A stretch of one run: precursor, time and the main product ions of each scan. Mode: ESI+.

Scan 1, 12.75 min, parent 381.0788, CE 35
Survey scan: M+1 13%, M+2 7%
199.820 2
201.096 100
204.247 4
219.031 93
274.944 1
289.960 7
290.686 6
334.373 2
353.341 1
363.035 5

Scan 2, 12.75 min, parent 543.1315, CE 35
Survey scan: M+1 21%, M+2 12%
363.253 2
381.084 100

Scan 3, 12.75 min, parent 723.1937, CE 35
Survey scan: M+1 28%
440.998 100
557.008 19

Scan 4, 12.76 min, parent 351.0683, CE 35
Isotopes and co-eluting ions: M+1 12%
109.079 12
127.032 16
169.136 18
170.063 55
183.070 15
187.036 100
189.173 56
204.206 7
211.054 9
214.962 5
217.171 22
218.186 9
218.968 5
260.887 19
290.316 4
291.005 19
294.352 10
306.262 5
307.082 6
323.199 5
332.187 5
333.188 35

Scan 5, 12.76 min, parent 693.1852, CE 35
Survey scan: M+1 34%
333.384 100
349.171 95
351.401 53
368.767 28
557.251 54
657.675 68
675.334 46

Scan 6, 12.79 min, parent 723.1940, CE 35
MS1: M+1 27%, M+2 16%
216.149 22
441.179 100
470.737 27

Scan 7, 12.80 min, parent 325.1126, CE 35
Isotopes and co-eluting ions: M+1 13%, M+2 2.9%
97.022 4
109.024 1
127.020 12
144.986 19
163.039 30
192.916 1
210.931 2
212.139 3
216.920 3
223.030 4
225.191 1
240.931 1
247.111 4
253.079 9
258.277 4
259.059 12
268.167 87
269.182 20
271.074 35
288.061 12
288.874 100
307.003 9

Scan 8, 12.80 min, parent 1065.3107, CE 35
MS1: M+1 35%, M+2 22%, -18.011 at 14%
552.610 15
919.261 100

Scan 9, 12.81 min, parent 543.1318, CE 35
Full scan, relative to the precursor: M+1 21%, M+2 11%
363.166 16
381.160 100

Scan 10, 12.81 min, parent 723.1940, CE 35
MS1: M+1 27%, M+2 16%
441.932 100
520.243 25
699.977 35

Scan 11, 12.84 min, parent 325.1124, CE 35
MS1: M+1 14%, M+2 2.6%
97.001 3
108.962 1
127.015 13
144.898 19
162.878 32
198.996 3
210.983 1
217.008 3
223.008 4
229.049 2
241.060 2
247.099 4
252.956 12
257.893 3
258.963 16
268.180 14
269.230 5
271.002 33
288.163 17
288.852 100
306.972 9

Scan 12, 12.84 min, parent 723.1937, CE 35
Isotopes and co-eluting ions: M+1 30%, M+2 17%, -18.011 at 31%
289.138 48
441.028 17
537.840 100

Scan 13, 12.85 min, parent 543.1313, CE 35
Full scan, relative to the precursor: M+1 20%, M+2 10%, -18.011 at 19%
363.090 20
381.118 100

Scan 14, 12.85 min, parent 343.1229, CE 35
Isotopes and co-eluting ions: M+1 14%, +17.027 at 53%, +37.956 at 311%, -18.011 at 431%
129.861 6
144.901 8
147.120 5
163.027 14
180.183 6
189.145 3
225.894 9
255.083 10
271.093 4
282.340 4
289.162 8
296.220 6
296.832 11
325.040 100
327.072 12

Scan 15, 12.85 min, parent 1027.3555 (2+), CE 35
702.132 100
754.595 43
835.826 40

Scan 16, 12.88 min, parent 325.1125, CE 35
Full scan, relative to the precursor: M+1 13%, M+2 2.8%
97.032 3
109.042 2
127.005 13
144.873 20
162.855 32
193.059 1
199.058 2
205.140 1
216.949 3
223.187 3
229.141 2
240.841 2
247.094 4
252.969 13
258.898 19
268.168 9
269.169 4
271.049 35
288.135 17
288.895 100
307.050 8

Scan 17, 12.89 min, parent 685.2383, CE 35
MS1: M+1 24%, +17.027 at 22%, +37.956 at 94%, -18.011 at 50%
598.612 100

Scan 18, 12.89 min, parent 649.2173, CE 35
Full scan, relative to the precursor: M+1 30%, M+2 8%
325.211 58
429.211 99
484.982 100

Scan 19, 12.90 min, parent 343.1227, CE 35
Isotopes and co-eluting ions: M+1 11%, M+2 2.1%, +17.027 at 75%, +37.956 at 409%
126.864 5
146.016 4
180.049 10
209.864 5
218.079 3
247.105 4
271.219 6
289.174 12
296.676 15
325.223 100
326.148 16

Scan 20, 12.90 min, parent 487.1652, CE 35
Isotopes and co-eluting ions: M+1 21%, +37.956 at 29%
144.874 3
162.863 4
175.159 1
241.082 1
242.275 1
246.893 1
253.250 3
259.173 1
270.908 4
288.324 13
288.951 34
306.314 1
307.039 4
324.926 100
375.246 3
431.189 8
433.314 2
464.397 4

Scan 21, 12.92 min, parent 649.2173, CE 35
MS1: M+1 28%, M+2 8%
245.154 100
271.027 42
451.228 30
536.043 56
589.530 31
604.477 14
631.310 93

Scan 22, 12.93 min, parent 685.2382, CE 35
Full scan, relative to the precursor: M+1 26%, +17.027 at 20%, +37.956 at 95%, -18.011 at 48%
276.326 100
296.780 44
389.335 98
392.531 48

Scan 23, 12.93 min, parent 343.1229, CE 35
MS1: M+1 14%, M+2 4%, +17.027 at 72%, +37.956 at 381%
130.054 15
179.105 13
185.963 28
196.153 4
253.202 8
260.175 5
271.179 24
289.285 31
289.893 11
315.718 3
323.280 15
324.152 62
325.049 100
328.210 24

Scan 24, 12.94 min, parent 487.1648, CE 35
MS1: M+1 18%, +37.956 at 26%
144.887 2
161.916 4
162.999 5
182.928 1
188.971 2
223.057 7
235.176 1
253.220 2
270.943 11
278.986 1
288.291 5
288.956 28
325.004 100
371.329 1
431.445 3
440.501 1
441.929 1
451.220 2

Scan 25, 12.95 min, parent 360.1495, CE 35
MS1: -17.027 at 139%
126.974 7
144.991 4
180.079 5
198.067 7
252.999 1
258.872 6
289.117 12
306.869 16
323.153 1
324.146 14
324.862 100
342.807 63

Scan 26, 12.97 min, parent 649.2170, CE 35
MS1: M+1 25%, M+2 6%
271.279 15
322.287 100
337.843 22
413.682 23
436.731 30
545.562 63
561.209 42

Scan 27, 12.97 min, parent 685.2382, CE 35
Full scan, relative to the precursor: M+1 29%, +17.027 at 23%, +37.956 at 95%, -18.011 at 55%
257.080 69
391.192 91
463.734 100
550.924 62

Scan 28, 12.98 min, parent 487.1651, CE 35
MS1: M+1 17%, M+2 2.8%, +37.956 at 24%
144.957 3
178.944 1
181.199 1
207.236 1
223.013 1
225.254 2
253.052 5
258.016 2
258.945 5
271.111 13
288.754 28
291.015 1
307.295 2
324.975 100
375.411 2
415.689 1
431.285 7
468.848 2

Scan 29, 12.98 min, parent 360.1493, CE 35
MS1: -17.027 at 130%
127.005 3
144.886 5
163.040 4
180.014 7
198.063 7
258.924 6
276.727 5
288.891 17
306.203 2
306.946 11
324.250 23
324.971 100
340.750 1
342.329 20
342.944 65

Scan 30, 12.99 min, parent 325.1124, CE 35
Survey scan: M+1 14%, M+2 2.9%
96.937 3
126.980 4
128.155 4
144.900 8
145.935 7
162.859 15
163.951 17
186.159 5
217.859 4
228.769 2
229.917 2
248.109 3
254.065 10
259.272 4
260.120 9
268.104 19
269.239 78
270.286 14
272.016 36
289.898 100
307.144 2
308.196 8

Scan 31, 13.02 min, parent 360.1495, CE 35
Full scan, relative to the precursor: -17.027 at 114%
126.940 5
144.979 5
162.810 5
179.953 6
198.080 5
258.827 3
276.025 1
276.875 5
288.911 19
306.351 5
306.952 9
322.979 1
324.137 19
324.970 100
342.169 17
342.852 63

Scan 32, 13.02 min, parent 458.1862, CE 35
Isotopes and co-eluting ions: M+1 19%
133.976 46
237.202 16
260.180 18
275.017 49
276.743 15
277.825 95
295.995 100
323.064 25
326.050 13
355.208 17
369.729 30
404.097 13
440.397 59
443.361 8

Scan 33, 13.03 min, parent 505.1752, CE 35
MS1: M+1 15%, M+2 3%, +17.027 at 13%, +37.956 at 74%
282.307 63
335.311 45
336.391 100
373.111 57

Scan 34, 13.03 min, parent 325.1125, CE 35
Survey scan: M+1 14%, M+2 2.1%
126.970 5
127.984 7
144.984 10
146.081 7
162.869 13
163.899 14
186.177 3
193.845 2
217.946 3
224.042 1
248.088 3
254.257 9
259.156 4
259.947 10
268.173 13
269.189 67
270.259 14
272.124 36
289.192 17
289.925 100
298.299 1
308.128 7

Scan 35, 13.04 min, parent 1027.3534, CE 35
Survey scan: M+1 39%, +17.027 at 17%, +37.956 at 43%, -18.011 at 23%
562.685 44
657.290 49
680.571 78
746.113 25
985.208 19
1009.908 100

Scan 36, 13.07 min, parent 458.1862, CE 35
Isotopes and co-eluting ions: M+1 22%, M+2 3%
147.165 39
211.911 18
234.843 31
260.034 15
277.861 48
295.702 100
324.368 23
325.016 66
440.344 69

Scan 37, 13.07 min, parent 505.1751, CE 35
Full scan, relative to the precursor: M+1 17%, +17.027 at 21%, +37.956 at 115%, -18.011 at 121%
256.788 58
309.375 44
314.186 79
337.887 15
407.448 56
432.166 100

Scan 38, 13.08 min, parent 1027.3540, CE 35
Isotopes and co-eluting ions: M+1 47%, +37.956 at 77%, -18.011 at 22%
980.857 100
982.065 29

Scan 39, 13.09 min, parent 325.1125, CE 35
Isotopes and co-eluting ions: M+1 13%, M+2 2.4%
127.010 1
144.919 2
145.939 2
162.812 2
164.020 5
186.189 2
213.216 3
254.227 1
259.061 1
260.000 2
268.215 24
269.179 100
270.208 10
272.116 7
289.872 19
308.188 4

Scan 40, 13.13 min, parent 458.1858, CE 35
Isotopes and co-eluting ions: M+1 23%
134.056 43
190.202 8
270.842 9
277.774 8
289.960 19
294.963 35
295.932 100
301.373 31
306.088 47
310.988 13
324.828 14
365.152 9
367.305 51
369.653 19
404.071 24
440.015 13

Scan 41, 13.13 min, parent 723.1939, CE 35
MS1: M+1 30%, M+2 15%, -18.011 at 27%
376.131 47
561.397 51
623.714 100
695.870 16

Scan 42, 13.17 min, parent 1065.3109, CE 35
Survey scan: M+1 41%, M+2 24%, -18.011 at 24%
919.383 100

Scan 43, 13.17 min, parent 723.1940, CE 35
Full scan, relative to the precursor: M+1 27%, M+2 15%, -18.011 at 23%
472.602 85
518.889 40
687.592 100

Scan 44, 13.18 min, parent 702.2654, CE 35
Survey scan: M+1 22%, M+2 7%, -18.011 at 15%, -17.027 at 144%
335.453 100
351.590 85

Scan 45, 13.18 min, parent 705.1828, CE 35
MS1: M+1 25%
363.151 6
381.125 11
525.203 27
543.200 100

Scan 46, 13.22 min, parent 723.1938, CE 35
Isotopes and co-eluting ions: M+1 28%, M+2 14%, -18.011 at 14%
441.091 69
532.955 84
622.783 100

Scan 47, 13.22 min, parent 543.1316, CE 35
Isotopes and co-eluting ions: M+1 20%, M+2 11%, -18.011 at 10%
363.115 22
370.898 1
381.198 100

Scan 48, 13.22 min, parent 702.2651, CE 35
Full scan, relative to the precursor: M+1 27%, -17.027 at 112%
405.709 100

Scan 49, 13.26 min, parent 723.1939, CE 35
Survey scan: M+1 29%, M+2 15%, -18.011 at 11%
392.321 100
440.973 97
676.671 69

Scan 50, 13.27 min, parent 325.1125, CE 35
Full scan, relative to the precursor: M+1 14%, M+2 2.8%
96.932 3
109.022 1
126.907 10
144.858 17
147.004 1
162.867 25
199.059 1
211.165 1
212.072 3
216.848 3
223.112 3
229.094 1
247.040 4
252.973 12
257.900 2
258.899 15
268.118 86
269.173 20
271.120 27
287.226 2
288.798 100
307.056 8

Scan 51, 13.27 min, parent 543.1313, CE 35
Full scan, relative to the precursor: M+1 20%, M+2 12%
363.058 29
381.139 100

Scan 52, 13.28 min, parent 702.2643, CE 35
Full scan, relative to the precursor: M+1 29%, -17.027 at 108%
451.375 100
629.669 76
642.164 85

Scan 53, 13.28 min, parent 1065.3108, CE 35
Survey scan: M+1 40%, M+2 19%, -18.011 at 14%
698.622 29
919.480 84
920.382 100
1048.171 10

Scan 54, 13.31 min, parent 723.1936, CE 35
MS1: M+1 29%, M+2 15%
539.459 100

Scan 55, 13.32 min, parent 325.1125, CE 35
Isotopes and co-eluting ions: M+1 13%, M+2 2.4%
96.996 1
126.949 6
144.941 11
162.855 16
212.116 4
216.968 1
247.047 2
253.130 4
258.865 8
268.150 100
269.157 21
270.313 1
271.106 17
288.003 6
288.845 58
307.104 5

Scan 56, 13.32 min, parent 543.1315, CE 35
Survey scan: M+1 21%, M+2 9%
291.158 1
363.179 37
381.100 100

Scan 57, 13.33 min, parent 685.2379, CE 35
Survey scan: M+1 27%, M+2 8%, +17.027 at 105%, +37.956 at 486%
626.986 100
640.182 28
667.276 51

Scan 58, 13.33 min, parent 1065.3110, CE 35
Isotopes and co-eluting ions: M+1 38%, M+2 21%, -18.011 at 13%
615.137 17
632.680 26
698.290 7
699.131 14
787.981 15
901.571 42
919.517 100
920.371 94
1048.318 23

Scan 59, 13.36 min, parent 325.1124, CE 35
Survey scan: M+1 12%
96.991 1
126.943 5
144.956 7
147.023 1
163.052 9
212.182 3
222.830 1
247.019 1
252.960 4
258.881 6
268.157 100
269.161 19
270.973 12
288.182 6
288.962 33
307.142 4

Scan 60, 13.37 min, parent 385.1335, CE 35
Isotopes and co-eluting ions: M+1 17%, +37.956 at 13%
111.097 1
128.918 3
138.987 2
146.948 9
156.199 2
157.001 4
193.029 100
202.860 1
204.035 3
222.049 1
289.212 3
294.995 3
325.073 8
366.171 5
367.178 4

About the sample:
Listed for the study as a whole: Petroselinum crispum, blank sample
MS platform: LTQ-FT (Thermo Fisher Scientific)
Sample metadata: organism: Petroselinum crispum; treatment: cultivation shelf grown, 34S labeled; tissue: shoot
Dataset: LC-MS analysis of parsley
Repository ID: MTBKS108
